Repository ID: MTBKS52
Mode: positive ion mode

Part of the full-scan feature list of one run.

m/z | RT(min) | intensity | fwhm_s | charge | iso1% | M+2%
427.312 | 12.26 | 1.1e1 | 6 | - | - | -
159.976 | 12.26 | 9.1e0 | 7 | - | - | -
182.974 | 12.27 | 4.0e1 | 7 | - | - | -
101.076 | 12.27 | 1.3e1 | 8 | - | - | -
101.010 | 12.27 | 1.3e1 | 3 | - | - | -
165.990 | 12.29 | 1.7e1 | 8 | - | - | -
380.341 | 12.30 | 1.5e1 | 4 | - | - | -
138.976 | 12.30 | 1.5e1 | 6 | - | - | -
115.968 | 12.31 | 2.8e1 | 22 | - | - | -
142.994 | 12.31 | 2.3e1 | 5 | - | - | -
112.963 | 12.33 | 1.6e1 | 3 | - | - | -
201.003 | 12.33 | 9.1e0 | 3 | - | - | -
117.963 | 12.34 | 1.6e1 | 7 | - | - | -
158.004 | 12.34 | 1.2e1 | 8 | - | - | -
101.512 | 12.35 | 1.1e1 | 12 | - | - | -
158.965 | 12.35 | 4.6e1 | 6 | - | - | -
128.955 | 12.35 | 2.2e1 | 5 | - | - | -
561.399 | 12.38 | 1.2e1 | 4 | - | - | -
195.997 | 12.40 | 1.0e1 | 3 | - | - | -
241.893 | 12.41 | 2.6e1 | 4 | - | - | -
100.014 | 12.41 | 2.2e1 | 9 | - | - | -
137.968 | 12.41 | 1.9e1 | 5 | - | - | -
130.968 | 12.41 | 1.7e1 | 6 | - | - | -
114.085 | 12.41 | 9.7e0 | 3 | - | - | -
113.967 | 12.42 | 4.9e1 | 42 | - | - | -
113.015 | 12.42 | 2.3e1 | 9 | - | - | -
145.956 | 12.42 | 1.9e1 | 8 | - | - | -
201.011 | 12.42 | 1.3e1 | 7 | - | - | -
140.993 | 12.43 | 2.7e1 | 5 | - | - | -
371.292 | 12.43 | 1.0e1 | 3 | - | - | -
184.990 | 12.44 | 4.5e1 | 14 | - | - | -
480.323 | 12.45 | 3.7e1 | 3 | - | - | -
169.978 | 12.46 | 9.1e0 | 4 | - | - | -
601.497 | 12.46 | 9.1e0 | 4 | - | - | -
241.889 | 12.46 | 2.8e1 | 12 | - | - | -
144.982 | 12.46 | 1.3e1 | 6 | - | - | -
563.197 | 12.46 | 1.2e1 | 6 | - | - | -
561.200 | 12.46 | 9.7e0 | 4 | - | - | -
100.510 | 12.47 | 5.1e1 | 79 | - | - | -
186.975 | 12.47 | 3.5e1 | 6 | - | - | -
